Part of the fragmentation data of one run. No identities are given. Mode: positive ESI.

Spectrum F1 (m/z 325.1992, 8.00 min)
85.101(10%)
163.109(8%)
184.205(9%)
186.220(100%)
187.226(16%)
325.199(28%)

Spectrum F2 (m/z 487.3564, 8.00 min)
80.949(7%)
121.102(8%)
149.059(4%)
485.326(13%)
487.358(100%)

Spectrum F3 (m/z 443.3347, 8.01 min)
443.278(6%)
443.332(100%)

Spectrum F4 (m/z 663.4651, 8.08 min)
136.066(2%)
249.195(2%)
343.221(3%)
663.467(100%)

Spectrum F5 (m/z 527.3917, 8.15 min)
89.059(4%)
133.085(4%)
177.112(3%)
307.186(4%)
361.229(4%)
525.291(4%)
525.351(59%)
525.853(33%)
527.392(100%)

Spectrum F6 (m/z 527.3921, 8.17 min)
343.222(3%)
361.230(4%)
471.235(3%)
525.352(100%)
525.851(46%)
527.391(74%)

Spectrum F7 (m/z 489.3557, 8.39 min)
153.088(5%)
211.095(6%)
263.049(18%)
291.121(6%)
319.110(38%)
320.114(12%)
343.266(7%)
375.173(42%)
376.180(10%)
451.295(6%)
487.345(26%)
489.355(100%)

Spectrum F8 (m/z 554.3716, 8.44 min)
117.093(3%)
201.115(1%)
283.268(2%)
311.295(2%)
505.331(1%)
519.310(2%)
550.616(2%)
551.390(1%)
551.632(15%)
552.427(2%)
552.633(4%)
554.370(100%)

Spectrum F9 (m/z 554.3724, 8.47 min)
80.948(1%)
171.101(2%)
197.080(1%)
201.108(1%)
298.345(1%)
311.292(2%)
391.357(1%)
550.629(2%)
551.633(15%)
552.627(3%)
554.372(100%)

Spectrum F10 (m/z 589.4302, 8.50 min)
519.257(4%)
553.355(4%)
554.354(3%)
558.011(7%)
587.547(13%)
589.429(100%)

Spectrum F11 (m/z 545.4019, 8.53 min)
511.287(4%)
543.405(4%)
545.405(100%)

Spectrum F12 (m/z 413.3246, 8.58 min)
181.082(3%)
197.077(6%)
209.077(11%)
223.098(4%)
337.211(5%)
413.325(100%)

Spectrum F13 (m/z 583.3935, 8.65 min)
181.085(2%)
361.233(2%)
581.333(2%)
581.377(2%)
583.391(100%)

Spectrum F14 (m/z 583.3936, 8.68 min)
175.133(1%)
283.270(1%)
389.253(1%)
558.021(1%)
565.379(1%)
567.392(1%)
580.614(1%)
581.377(1%)
583.393(100%)

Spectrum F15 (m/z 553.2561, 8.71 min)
221.120(2%)
293.134(2%)
419.183(5%)
550.628(100%)
551.344(3%)
551.633(42%)
553.257(58%)

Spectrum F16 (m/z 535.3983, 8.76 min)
123.040(6%)
283.187(6%)
339.251(100%)
340.253(13%)
375.296(4%)
499.329(7%)
533.318(7%)
533.384(13%)
535.399(32%)

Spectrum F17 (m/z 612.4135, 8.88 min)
123.041(2%)
181.085(3%)
193.081(2%)
197.075(2%)
209.082(3%)
247.098(1%)
251.090(3%)
251.128(1%)
255.122(2%)
283.260(4%)
284.267(1%)
295.150(3%)
340.210(1%)
447.290(2%)
609.352(4%)
610.351(3%)
612.414(100%)

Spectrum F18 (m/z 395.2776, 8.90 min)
116.981(10%)
118.969(5%)
128.963(6%)
140.990(6%)
155.010(6%)
158.996(19%)
167.010(5%)
169.053(5%)
170.996(22%)
172.991(7%)
173.010(18%)
174.990(26%)
177.005(5%)
184.987(13%)
189.006(22%)
190.007(5%)
191.003(11%)
199.005(13%)
201.023(6%)
201.149(12%)
209.078(14%)
229.177(11%)
309.130(5%)
313.171(14%)
315.166(6%)
331.178(9%)
349.190(5%)
395.276(100%)

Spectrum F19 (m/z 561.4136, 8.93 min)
123.041(1%)
281.175(1%)
283.186(1%)
301.212(6%)
302.215(5%)
303.217(1%)
337.235(3%)
338.239(1%)
339.251(2%)
543.401(2%)
544.403(1%)
558.381(1%)
559.409(6%)
559.515(1%)
561.413(100%)

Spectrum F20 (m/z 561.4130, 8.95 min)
135.079(1%)
139.077(2%)
140.068(2%)
169.049(1%)
179.068(1%)
181.082(1%)
197.077(1%)
281.171(2%)
282.282(3%)
283.188(4%)
301.217(1%)
302.216(2%)
310.313(2%)
337.233(5%)
339.250(8%)
340.254(2%)
373.181(1%)
431.348(1%)
543.405(1%)
558.380(1%)
558.411(1%)
559.130(4%)
559.303(2%)
559.344(2%)
559.414(15%)
559.514(3%)
561.413(100%)

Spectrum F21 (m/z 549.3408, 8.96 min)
123.040(1%)
161.061(3%)
179.069(3%)
189.055(1%)
197.079(3%)
207.060(3%)
225.075(7%)
226.080(3%)
243.088(1%)
265.071(5%)
298.345(2%)
313.294(1%)
325.090(2%)
377.195(19%)
378.197(4%)
434.256(3%)
437.215(19%)
438.221(5%)
489.321(25%)
490.325(8%)
491.323(1%)
513.296(6%)
513.351(12%)
514.300(2%)
514.360(3%)
546.378(9%)
547.384(5%)
549.339(100%)

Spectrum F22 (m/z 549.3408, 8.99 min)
223.067(14%)
225.042(11%)
225.077(10%)
265.074(8%)
281.047(12%)
285.009(12%)
296.333(7%)
298.345(15%)
299.062(11%)
355.073(15%)
377.196(17%)
378.200(8%)
434.241(6%)
437.212(31%)
489.319(37%)
490.325(7%)
513.296(33%)
513.354(21%)
514.297(9%)
514.362(7%)
515.306(19%)
546.377(12%)
547.377(10%)
547.413(8%)
547.454(5%)
549.341(100%)

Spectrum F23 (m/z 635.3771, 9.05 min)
123.040(6%)
140.069(7%)
181.083(6%)
197.078(6%)
233.083(6%)
251.093(21%)
283.267(12%)
291.083(7%)
305.243(5%)
311.296(20%)
327.228(11%)
351.109(5%)
403.218(10%)
460.264(6%)
463.232(35%)
464.238(11%)
515.341(6%)
520.295(10%)
523.250(8%)
572.396(13%)
573.395(6%)
575.355(36%)
576.356(14%)
615.469(4%)
632.411(43%)
633.423(29%)
633.471(46%)
635.376(100%)

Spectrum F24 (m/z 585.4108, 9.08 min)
123.043(4%)
137.057(5%)
163.070(3%)
197.082(5%)
209.083(3%)
255.121(3%)
269.149(4%)
361.234(100%)
362.237(22%)
363.240(4%)
397.223(4%)
547.440(3%)
558.016(5%)
582.383(3%)
583.300(6%)
583.395(5%)
585.409(14%)

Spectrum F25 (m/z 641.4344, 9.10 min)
123.042(2%)
196.866(1%)
283.266(4%)
284.268(2%)
311.293(4%)
391.308(1%)
397.216(1%)
607.390(5%)
638.502(1%)
638.602(4%)
639.450(2%)
641.435(100%)

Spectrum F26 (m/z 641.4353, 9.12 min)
123.040(1%)
196.865(1%)
211.093(1%)
237.109(1%)
271.112(1%)
283.263(4%)
284.269(1%)
311.296(3%)
335.147(1%)
341.159(1%)
389.253(1%)
447.299(1%)
503.317(1%)
505.335(1%)
607.388(1%)
621.414(1%)
638.607(2%)
639.416(1%)
641.435(100%)

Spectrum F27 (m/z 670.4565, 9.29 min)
123.043(2%)
242.849(3%)
255.119(3%)
283.264(4%)
311.292(7%)
493.333(2%)
517.328(2%)
607.389(3%)
633.404(2%)
637.441(6%)
667.634(2%)
670.455(100%)

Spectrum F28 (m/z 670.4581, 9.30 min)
123.042(2%)
254.823(1%)
283.267(2%)
311.293(4%)
312.298(1%)
389.252(2%)
493.323(1%)
505.335(1%)
637.444(3%)
667.646(1%)
670.456(100%)

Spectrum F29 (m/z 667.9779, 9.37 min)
123.042(26%)
137.014(13%)
283.262(15%)
311.297(100%)
312.298(16%)
447.296(30%)
505.328(16%)
665.435(21%)
666.419(16%)

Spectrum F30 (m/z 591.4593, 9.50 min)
95.085(3%)
121.102(3%)
123.042(6%)
137.058(2%)
139.111(4%)
149.132(3%)
181.083(4%)
197.076(2%)
223.088(2%)
275.198(4%)
279.232(3%)
307.260(7%)
308.264(3%)
309.207(5%)
311.219(23%)
312.223(4%)
339.251(82%)
340.257(15%)
341.257(4%)
391.357(3%)
479.262(2%)
559.473(3%)
588.425(2%)
588.553(11%)
589.369(2%)
589.441(18%)
589.557(4%)
591.461(100%)

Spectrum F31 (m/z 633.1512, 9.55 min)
181.085(1%)
207.030(1%)
223.063(5%)
224.064(2%)
225.054(3%)
266.997(1%)
268.002(1%)
268.997(1%)
282.051(1%)
283.047(1%)
285.011(3%)
286.008(1%)
287.007(2%)
297.136(1%)
299.068(2%)
300.064(2%)
301.062(4%)
329.248(1%)
343.015(2%)
355.070(5%)
356.069(3%)
357.070(9%)
358.073(3%)
361.027(1%)
373.101(3%)
374.103(1%)
631.472(1%)
633.150(100%)

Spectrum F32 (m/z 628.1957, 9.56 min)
73.049(7%)
149.047(7%)
167.057(6%)
207.034(5%)
223.064(44%)
224.066(9%)
225.043(18%)
226.044(6%)
267.000(17%)
281.052(13%)
282.054(8%)
285.011(33%)
286.009(11%)
299.062(34%)
300.062(11%)
301.059(8%)
341.022(11%)
355.071(100%)
356.072(33%)
357.068(20%)
359.029(18%)
360.030(7%)
361.028(5%)
371.102(20%)
372.104(6%)
373.098(6%)
429.088(13%)
625.035(6%)

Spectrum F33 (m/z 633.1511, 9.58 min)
73.048(3%)
223.064(6%)
224.064(2%)
225.043(3%)
226.046(2%)
227.041(2%)
267.004(2%)
268.998(2%)
281.051(2%)
283.052(1%)
285.009(3%)
286.004(2%)
287.009(4%)
288.005(2%)
299.063(5%)
300.061(3%)
301.059(4%)
341.020(2%)
355.068(6%)
356.074(5%)
357.067(13%)
358.061(3%)
359.028(2%)
361.030(3%)
371.103(2%)
373.101(4%)
631.494(2%)
633.151(100%)

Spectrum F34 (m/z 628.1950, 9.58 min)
73.048(7%)
149.046(9%)
197.080(4%)
207.033(5%)
223.064(64%)
224.066(12%)
225.044(24%)
226.049(5%)
267.000(19%)
268.003(6%)
281.053(18%)
282.055(5%)
285.010(36%)
286.014(6%)
287.006(5%)
299.065(39%)
300.064(7%)
341.019(11%)
355.070(100%)
356.072(29%)
357.069(30%)
358.077(5%)
359.034(12%)
371.102(23%)
372.101(9%)
373.088(8%)
429.098(7%)
625.034(9%)

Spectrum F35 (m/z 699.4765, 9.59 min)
137.059(1%)
145.101(1%)
181.084(1%)
195.098(1%)
244.846(1%)
305.169(1%)
311.294(2%)
313.164(1%)
355.300(2%)
384.327(20%)
385.331(7%)
389.258(2%)
401.353(11%)
661.439(7%)
662.442(4%)
663.452(2%)
665.599(5%)
699.476(100%)

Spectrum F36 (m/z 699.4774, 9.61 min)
137.056(6%)
297.126(4%)
311.298(5%)
384.328(18%)
385.330(6%)
401.352(9%)
661.448(12%)
662.436(5%)
663.455(4%)
665.596(6%)
696.663(4%)
699.476(100%)

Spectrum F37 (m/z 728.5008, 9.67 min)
115.078(4%)
184.886(4%)
342.770(4%)
728.498(100%)

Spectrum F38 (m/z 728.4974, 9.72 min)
80.947(1%)
115.076(1%)
209.080(1%)
256.820(1%)
505.337(1%)
685.437(1%)
728.497(100%)

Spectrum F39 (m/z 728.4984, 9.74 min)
80.948(1%)
81.022(1%)
137.057(1%)
157.100(1%)
293.176(1%)
352.184(1%)
389.254(1%)
447.292(1%)
563.388(1%)
685.438(1%)
728.497(100%)

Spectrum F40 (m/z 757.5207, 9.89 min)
197.072(3%)
284.815(4%)
355.133(3%)
361.235(3%)
641.477(3%)
757.518(100%)

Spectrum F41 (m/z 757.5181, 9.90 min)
123.041(2%)
137.058(3%)
197.078(2%)
361.234(1%)
505.335(2%)
619.482(2%)
641.481(2%)
757.519(100%)

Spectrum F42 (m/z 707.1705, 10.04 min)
73.047(2%)
167.055(2%)
223.063(6%)
224.066(3%)
225.059(3%)
281.050(2%)
285.009(3%)
286.010(3%)
287.010(1%)
299.065(4%)
300.063(2%)
301.059(3%)
341.015(1%)
343.017(3%)
355.071(5%)
356.069(6%)
357.068(11%)
358.070(2%)
359.026(3%)
360.024(2%)
361.025(3%)
362.025(2%)
371.102(1%)
372.102(2%)
373.102(3%)
430.091(2%)
431.087(3%)
707.170(100%)

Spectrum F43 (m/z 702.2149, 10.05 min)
149.046(9%)
167.055(8%)
223.064(43%)
224.065(8%)
225.044(14%)
267.000(12%)
281.054(17%)
285.010(31%)
286.012(7%)
297.084(8%)
299.063(37%)
300.063(12%)
301.064(5%)
341.018(19%)
342.017(5%)
355.070(100%)
356.071(30%)
357.070(23%)
359.030(34%)
360.031(10%)
361.027(7%)
371.101(25%)
372.103(5%)
373.095(7%)
429.088(21%)
430.091(9%)
431.085(6%)
445.122(8%)

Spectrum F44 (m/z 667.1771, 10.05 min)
73.047(16%)
147.065(15%)
149.046(31%)
167.055(19%)
207.034(17%)
221.085(18%)
225.044(35%)
226.041(7%)
239.094(26%)
266.998(10%)
281.051(16%)
283.264(10%)
285.011(24%)
299.063(17%)
311.297(27%)
324.986(7%)
341.018(53%)
342.020(18%)
343.014(11%)
355.071(23%)
356.071(15%)
359.031(100%)
360.029(37%)
361.030(21%)
400.987(8%)
419.001(7%)
429.089(38%)
430.087(15%)

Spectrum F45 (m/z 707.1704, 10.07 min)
123.042(1%)
149.044(3%)
209.080(2%)
223.065(3%)
224.063(2%)
225.043(4%)
281.052(3%)
283.048(1%)
285.009(2%)
287.008(2%)
299.063(4%)
300.065(2%)
301.062(4%)
342.016(2%)
343.018(3%)
355.072(8%)
356.070(5%)
357.069(8%)
358.072(3%)
359.032(5%)
360.027(4%)
361.030(4%)
362.028(2%)
371.106(1%)
373.098(2%)
430.092(1%)
431.089(2%)
707.169(100%)

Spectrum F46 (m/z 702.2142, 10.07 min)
149.045(13%)
207.033(8%)
223.063(35%)
224.065(6%)
225.045(19%)
267.000(7%)
281.051(18%)
285.010(27%)
287.004(6%)
297.083(13%)
299.062(38%)
300.065(10%)
301.062(5%)
341.019(26%)
342.020(7%)
343.017(7%)
355.070(100%)
356.071(46%)
357.070(20%)
359.028(39%)
360.031(9%)
361.024(8%)
371.100(22%)
372.104(14%)
429.088(27%)
430.091(8%)
431.085(5%)
445.121(9%)

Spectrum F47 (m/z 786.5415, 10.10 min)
117.088(3%)
283.116(3%)
284.817(4%)
295.168(3%)
311.118(3%)
313.130(3%)
461.286(3%)
620.488(3%)
786.538(100%)

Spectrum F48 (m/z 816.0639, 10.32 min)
184.891(4%)
284.819(4%)
647.451(5%)
648.451(6%)
816.061(100%)

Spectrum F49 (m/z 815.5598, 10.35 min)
123.044(4%)
181.082(4%)
647.451(6%)
815.562(100%)

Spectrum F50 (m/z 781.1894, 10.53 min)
73.047(2%)
223.064(4%)
225.061(3%)
266.996(3%)
281.053(4%)
282.050(2%)
283.051(3%)
285.010(2%)
287.011(2%)
299.061(8%)
300.063(3%)
301.060(3%)
341.017(2%)
342.016(2%)
355.074(12%)
356.070(8%)
357.067(10%)
358.072(3%)
359.028(3%)
360.027(2%)
361.026(3%)
371.099(4%)
372.102(4%)
373.099(4%)
429.088(2%)
430.084(2%)
431.090(2%)
781.189(100%)

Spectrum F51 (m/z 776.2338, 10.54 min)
149.044(9%)
167.055(5%)
223.064(28%)
225.043(12%)
266.999(12%)
281.051(25%)
285.010(14%)
286.011(5%)
297.083(8%)
299.061(34%)
300.059(9%)
301.060(6%)
341.016(16%)
343.020(6%)
355.072(100%)
356.071(36%)
357.069(25%)
359.028(38%)
360.029(13%)
361.023(8%)
371.103(29%)
372.101(10%)
373.096(10%)
429.091(23%)
430.087(8%)
431.084(6%)
445.120(13%)
446.118(6%)

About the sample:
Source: Homo sapiens
MS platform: maXis
Preparation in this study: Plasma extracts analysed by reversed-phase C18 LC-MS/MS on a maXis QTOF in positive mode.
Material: blood plasma
Method: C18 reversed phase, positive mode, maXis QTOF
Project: ONR - Human-Plasma - QTOF
